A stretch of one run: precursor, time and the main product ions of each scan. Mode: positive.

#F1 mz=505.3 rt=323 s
strong (>30%): 505.3
medium (5-30%): 105.1 224.0 251.2 275.1 282.7 293.2 296.8 314.9 323.2 327.8 332.9 333.9 351.8 354.9 371.2 374.8 374.8 378.5 385.8 392.8 392.8 396.8 403.4 407.0 462.8 487.2 493.2

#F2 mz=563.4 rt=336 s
strong (>30%): 563.4
medium (5-30%): 53.4 76.9 116.6 259.1 302.1 347.0 353.8 380.1 384.8 392.9 410.8 428.8 428.9 435.0 452.1 467.8 473.4 485.8 489.8 492.8 514.0 527.8 535.3 548.3 560.8 561.4 561.5

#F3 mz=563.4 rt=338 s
strong (>30%): 563.4
medium (5-30%): 54.3 118.5 124.9 144.0 144.7 173.1 199.1 262.0 304.8 315.2 342.1 359.2 369.8 376.8 392.8 393.8 400.4 425.2 426.8 437.9 456.8 486.8 491.0 507.3 508.1 543.3 560.2

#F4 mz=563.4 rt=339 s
strong (>30%): 563.4
medium (5-30%): 124.1 133.1 135.0 184.6 192.7 263.0 275.2 300.6 305.1 314.3 320.9 321.9 331.2 351.2 415.8 453.9 454.8 476.3 479.7 483.3 485.3 496.4 511.2 512.8 549.3 560.4 563.3

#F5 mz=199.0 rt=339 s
strong (>30%): 139.0 157.0 159.0 175.0
medium (5-30%): 71.4 93.7 97.2 107.0 111.1 116.9 121.0 122.9 123.9 133.5 135.0 139.0 141.0 141.0 151.0 152.9 157.3 158.0 160.0 169.0 169.1 171.9 177.0 198.9

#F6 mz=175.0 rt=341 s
strong (>30%): 116.0 118.9 123.4 130.0 135.9 136.1 139.0 139.0 146.6 157.0 175.0
medium (5-30%): 87.4 121.0 127.1 138.9

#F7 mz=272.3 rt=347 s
strong (>30%): 123.0 134.9 141.9 143.0 149.0 180.9 198.9 215.1 216.9 234.9 236.0 237.1 248.9 269.9 270.3
medium (5-30%): 189.0 213.0 219.1

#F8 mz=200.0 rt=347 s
strong (>30%): 50.4 57.4 63.4 88.3 119.0 120.9 121.0 122.9 134.9 136.8 138.6 138.9 140.0 141.0 153.0 157.0 157.0 158.9 159.0 175.0 176.0 176.8 177.0 184.1 194.9 195.9
medium (5-30%): 136.9 175.7

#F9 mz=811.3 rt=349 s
strong (>30%): 425.1
medium (5-30%): 426.1 427.1
weak (<5%): 156.6 221.6 340.0 344.1 397.3 410.2 419.0 498.9 527.8 632.9 690.7 811.3

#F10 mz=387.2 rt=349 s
strong (>30%): 105.1
medium (5-30%): 61.1 80.6 91.1 93.1 103.1 104.1 105.5 106.1 119.0 121.1 122.1 142.9 161.1 171.8 195.0 216.9 237.0 264.9 270.9 290.9 297.6 304.3 315.9 324.8 343.2 343.9 367.9

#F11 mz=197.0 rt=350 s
strong (>30%): 96.9 139.0 160.0 175.0
medium (5-30%): 59.5 87.7 120.8 121.0 121.0 126.6 127.4 141.0 144.9 157.0 157.5 159.0 172.5 176.0 177.0 179.1 195.0 195.1

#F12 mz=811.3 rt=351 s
strong (>30%): 425.1
medium (5-30%): 102.6 105.2 165.2 194.9 239.9 329.3 409.2 425.2 426.1 427.1 617.0
weak (<5%): 134.0 169.7 243.4 285.8 317.2 381.5 387.2 410.2 410.5 427.2 595.2 607.2 617.5 631.9 664.7

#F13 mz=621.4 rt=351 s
strong (>30%): 409.2 621.4
medium (5-30%): 84.8 129.1 136.4 147.5 155.9 211.0 220.9 233.8 238.0 277.7 282.5 410.2 419.3 449.3 470.8 489.3 496.7 516.5 535.6 566.4 573.2 578.3 581.9 598.4 619.4 621.5

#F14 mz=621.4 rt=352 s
strong (>30%): 409.2 621.4
medium (5-30%): 150.1 196.0 218.1 304.0 309.8 332.8 342.9 363.3 369.9 373.2 409.5 410.2 412.5 415.1 424.5 457.2 478.8 537.2 545.9 558.8 559.3 581.7 607.1 612.9 621.2 621.5

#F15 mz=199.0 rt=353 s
strong (>30%): 157.0 175.0
medium (5-30%): 48.3 79.2 101.4 117.9 121.0 123.0 126.4 132.3 133.1 136.0 138.9 140.9 141.0 141.1 142.0 143.0 147.1 152.9 157.0 159.0 165.0 177.0 178.0 179.0 182.0 185.1

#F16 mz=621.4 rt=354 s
strong (>30%): 146.1 393.2 460.8 621.4
medium (5-30%): 155.1 177.1 300.9 305.2 379.2 406.3 409.2 410.2 422.2 428.2 429.8 430.2 476.1 476.9 479.2 490.2 505.2 525.8 563.3 573.2 577.2 589.8 591.2 621.6

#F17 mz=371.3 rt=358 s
strong (>30%): 143.1 268.3 269.3
medium (5-30%): 87.9 119.0 124.2 134.1 138.2 150.0 177.1 193.4 205.1 219.1 231.1 257.1 259.1 264.9 268.3 269.4 270.3 290.3 293.7 318.9 321.1 321.7 354.9 356.9 367.2

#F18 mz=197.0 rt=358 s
strong (>30%): 76.3 117.4 120.9 139.0 139.3 141.0 157.0 157.0 169.1 175.0 176.0 177.0 189.1
medium (5-30%): 55.7 99.8 100.5 116.9 138.5 139.7 140.0 158.2 168.1 169.0 194.9

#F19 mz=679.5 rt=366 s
strong (>30%): 392.7 439.1 518.9 679.5
medium (5-30%): 134.0 137.1 223.1 227.0 249.1 268.3 278.1 291.1 291.1 291.2 293.2 323.0 371.1 402.8 420.8 469.2 520.0 522.8 534.7 540.2 583.8 596.8 639.9 662.1

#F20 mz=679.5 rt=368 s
strong (>30%): 679.5
medium (5-30%): 123.0 132.6 135.1 140.1 223.1 267.3 314.1 366.9 381.1 382.2 394.9 408.8 410.8 435.1 454.8 504.8 518.8 520.8 540.8 543.8 575.5 590.4 596.7 601.2 608.4 623.3 644.4

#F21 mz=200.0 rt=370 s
strong (>30%): 63.2 83.6 91.1 93.5 109.0 116.9 117.0 120.9 122.9 133.9 134.9 139.0 140.0 141.0 153.0 157.0 157.0 158.0 159.0 168.9 174.0 175.0 176.0 177.0 179.0 179.0 195.0
medium (5-30%): 103.5

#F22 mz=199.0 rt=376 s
strong (>30%): 109.1 120.9 123.0 132.0 134.9 138.9 141.0 149.0 153.0 157.0 159.0 169.0 175.0 177.0
medium (5-30%): 116.9 119.5 121.1 125.9 129.6 138.9 152.3 156.5 158.0 162.1 167.0 174.9 175.0 195.0

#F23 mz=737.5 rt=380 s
strong (>30%): 477.2 737.5 737.6
medium (5-30%): 134.0 205.4 223.1 260.1 297.1 319.2 333.2 379.2 411.2 451.2 510.7 514.7 535.3 541.5 542.2 557.2 578.8 595.1 599.3 623.4 649.0 691.4 692.4 719.1 729.8

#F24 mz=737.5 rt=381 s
strong (>30%): 256.1 337.0 408.8 537.8 600.9 635.7 645.4 737.5
medium (5-30%): 322.6 351.2 358.1 420.1 465.6 533.8 567.3 573.2 589.8 626.8 660.7 684.7 734.4

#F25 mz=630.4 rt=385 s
strong (>30%): 493.3 581.2
medium (5-30%): 127.1 131.2 133.0 144.1 207.6 213.2 220.9 248.6 265.1 275.1 288.9 297.1 337.1 357.1 363.6 401.1 407.1 410.1 443.8 450.4 473.8 483.3 493.3 493.9 494.3 587.8

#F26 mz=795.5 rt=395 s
strong (>30%): 317.2 394.1 546.8 570.9 642.7 664.8 707.4 795.5
medium (5-30%): 66.8 137.1 280.9 312.9 349.2 377.3 456.8 510.7 588.5 609.3 614.8 623.7 630.4 656.8 681.2 690.2 693.7 715.4 722.7 726.7

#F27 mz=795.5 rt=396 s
strong (>30%): 795.5
medium (5-30%): 130.0 135.0 137.1 255.6 297.1 309.3 321.2 364.3 377.2 409.2 417.3 427.2 503.0 514.3 534.8 567.7 610.7 618.9 633.9 673.0 709.8 719.1 726.3 754.9 794.0 795.6 795.6

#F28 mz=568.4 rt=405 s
strong (>30%): 196.1 197.1 431.2 432.2
medium (5-30%): 61.0 141.0 144.8 145.3 159.0 181.0 186.9 193.2 195.1 195.4 198.1 199.1 219.1 235.1 236.1 250.1 293.2 310.2 322.3 387.3 430.2 431.3 431.7 484.8

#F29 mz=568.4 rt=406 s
strong (>30%): 135.1 196.1 197.1 198.1 258.2 430.2 431.2 432.2
medium (5-30%): 107.1 123.1 135.1 159.0 159.0 167.1 169.1 197.1 206.9 258.1 344.8 369.9 371.1 387.2 430.3 431.3 433.3 435.3 461.8 543.3

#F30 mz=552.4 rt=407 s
strong (>30%): 106.3 137.1 161.1 197.1 220.9 249.1 259.0 261.1 279.1 282.9 307.1 339.2 366.2 368.9 379.3 385.1 415.2 416.2 420.8 549.3 550.8
medium (5-30%): 228.1 236.1 278.9 303.2 344.9 370.9 550.4

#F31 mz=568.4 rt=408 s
strong (>30%): 46.0 47.5 108.1 121.1 131.1 147.1 154.2 161.0 161.1 193.5 197.1 275.1 281.1 327.1 390.8 403.9 406.2 426.8 431.2 432.2 566.7
medium (5-30%): 123.1 159.0 197.0 213.0 334.9 385.2 549.4

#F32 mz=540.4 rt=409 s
strong (>30%): 283.3 340.3 341.3
medium (5-30%): 50.2 71.6 102.1 105.9 123.1 124.1 144.5 176.9 187.1 192.1 215.0 224.7 224.9 237.1 284.3 300.9 340.1 340.4 342.3 342.3 348.5 357.1 405.1 405.2 501.8

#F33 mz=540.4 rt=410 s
strong (>30%): 340.3 341.3
medium (5-30%): 65.0 67.4 67.7 103.1 103.7 109.1 130.7 187.3 195.1 197.1 201.8 241.0 242.5 283.3 284.3 313.0 321.5 334.9 337.8 361.3 367.0 386.5 470.2 477.1 507.2 540.3

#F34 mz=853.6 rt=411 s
strong (>30%): 289.1 362.9 488.8 512.8 532.8 636.3 647.7 661.7 684.0 852.0 853.6
medium (5-30%): 348.9 353.2 464.8 470.9 498.4 581.3 614.7 634.2 644.8 655.4 680.8 726.7 754.7 755.6 777.3 778.5 805.7

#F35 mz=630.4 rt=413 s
strong (>30%): 197.1 493.3 494.3
medium (5-30%): 51.6 86.2 115.0 137.1 145.1 160.1 187.6 196.1 212.1 215.1 225.2 239.9 271.1 290.9 325.9 328.1 338.8 354.1 356.1 357.2 375.1 387.6 422.9 494.3 495.3

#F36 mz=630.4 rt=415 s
strong (>30%): 288.9 356.2 493.3
medium (5-30%): 107.1 127.0 141.0 177.0 196.1 197.1 199.1 220.9 286.1 289.9 312.9 341.1 357.1 360.3 377.3 395.9 453.1 477.3 493.1 493.4 494.3 495.3 536.7 580.4 628.9

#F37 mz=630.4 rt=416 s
strong (>30%): 493.3 494.3
medium (5-30%): 97.9 130.1 145.1 159.0 160.1 181.1 194.1 197.1 198.1 282.2 288.9 334.4 341.1 341.2 356.1 371.8 406.2 417.2 420.0 474.2 493.4 496.3 565.3 603.4 628.6 630.4

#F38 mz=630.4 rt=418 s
strong (>30%): 196.1 197.1 493.3 494.3
medium (5-30%): 138.1 145.1 160.1 193.1 197.9 198.1 221.1 224.5 229.5 289.1 301.1 315.2 357.2 373.3 495.3 495.3 495.3 497.3 516.9 517.4 627.5 628.4 628.4 628.7

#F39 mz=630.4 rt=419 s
strong (>30%): 197.1 356.2 493.3 494.3
medium (5-30%): 133.1 159.0 196.1 198.1 214.1 233.1 234.1 274.2 288.1 288.9 301.1 324.1 327.2 331.2 332.9 338.9 339.2 341.1 355.1 415.9 424.2 495.3 502.8 533.3

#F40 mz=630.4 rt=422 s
strong (>30%): 197.1 493.3
medium (5-30%): 134.0 137.1 144.1 159.0 172.1 196.1 212.4 220.9 227.1 233.2 237.7 274.9 298.1 302.1 307.2 328.1 340.2 356.2 356.2 476.8 494.3 495.3 573.3 610.3 628.4 628.9

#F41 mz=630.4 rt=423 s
strong (>30%): 196.1 493.3 494.3
medium (5-30%): 62.7 80.5 95.1 111.4 161.1 162.1 181.1 293.0 301.1 303.1 307.1 314.1 315.2 327.1 338.1 340.2 356.2 357.2 392.8 404.8 452.6 495.3 498.3 505.3 556.4

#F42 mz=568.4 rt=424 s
strong (>30%): 54.9 119.1 137.1 179.1 197.1 227.0 227.9 431.2 432.2 432.3
medium (5-30%): 85.3 142.3 147.1 154.9 159.0 196.1 219.1 233.1 235.1 275.2 305.1 330.2 372.8 409.1 410.1 430.2 430.3 433.2

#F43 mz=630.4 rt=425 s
strong (>30%): 197.1 493.3 494.3
medium (5-30%): 139.9 144.1 147.5 161.1 181.5 196.1 240.9 281.1 301.1 302.1 309.1 328.1 334.5 356.2 357.2 371.2 385.3 407.1 423.3 455.0 466.1 493.4 527.3 611.4 627.5

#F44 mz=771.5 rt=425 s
strong (>30%): 771.5
medium (5-30%): 61.4 159.0 196.1 209.1 227.0 243.1 288.9 331.2 332.2 344.5 351.2 371.5 375.2 386.3 443.8 461.3 482.8 502.8 536.8 547.2 569.3 576.8 676.4 685.4 706.3 736.8 771.2

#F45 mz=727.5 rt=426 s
strong (>30%): 727.5 727.5
medium (5-30%): 87.9 171.9 205.0 205.1 236.1 243.1 287.1 301.1 312.8 332.2 388.2 394.4 417.3 452.3 457.2 479.4 499.3 501.3 513.4 543.5 572.0 641.3 647.7 699.2 723.7 725.9

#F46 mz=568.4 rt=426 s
strong (>30%): 130.1 159.0 175.8 197.1 198.1 199.1 239.7 427.2 431.2 432.2 433.2
medium (5-30%): 61.3 109.7 136.9 175.1 182.4 196.1 197.1 218.1 226.9 261.4 275.1 291.2 303.2 322.9 360.1 451.9 540.3

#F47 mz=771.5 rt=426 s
strong (>30%): 227.0 771.5
medium (5-30%): 91.0 137.1 181.1 199.1 215.0 277.1 294.9 301.2 319.2 332.2 362.9 393.1 397.2 445.3 463.3 494.3 498.0 546.4 608.8 636.2 637.4 649.3 698.3 729.6 769.5 771.6

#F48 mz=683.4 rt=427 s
strong (>30%): 155.1 683.4
medium (5-30%): 75.2 109.1 127.0 138.1 202.1 227.2 230.9 243.1 265.0 288.9 300.1 301.2 331.2 349.1 358.3 381.1 403.3 422.1 435.3 445.2 453.2 471.2 519.3 551.2 554.3 592.3

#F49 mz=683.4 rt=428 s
strong (>30%): 683.4
medium (5-30%): 97.0 123.1 127.0 138.0 140.0 156.1 199.1 201.0 243.1 289.2 294.9 346.3 347.2 361.2 385.2 400.1 414.5 441.3 490.2 550.3 597.3 598.3 635.2 640.8 644.9 683.6 683.7

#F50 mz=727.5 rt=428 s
strong (>30%): 727.5
medium (5-30%): 89.1 96.1 134.4 135.0 141.1 181.1 201.0 203.1 233.2 245.1 300.9 447.3 584.8 587.8 591.2 602.9 618.8 627.3 633.4 636.7 655.4 662.2 663.4 713.1 723.9 724.5 727.5

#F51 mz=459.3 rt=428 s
strong (>30%): 459.3
medium (5-30%): 199.1 216.6 221.0 226.9 240.9 241.9 291.2 329.3 352.2 396.9 400.2 400.4 403.3 439.3 452.2 457.2 459.4

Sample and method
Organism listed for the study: Actinomyces
Acquired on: maXis
Data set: ICBG Stuffs Upload
Repository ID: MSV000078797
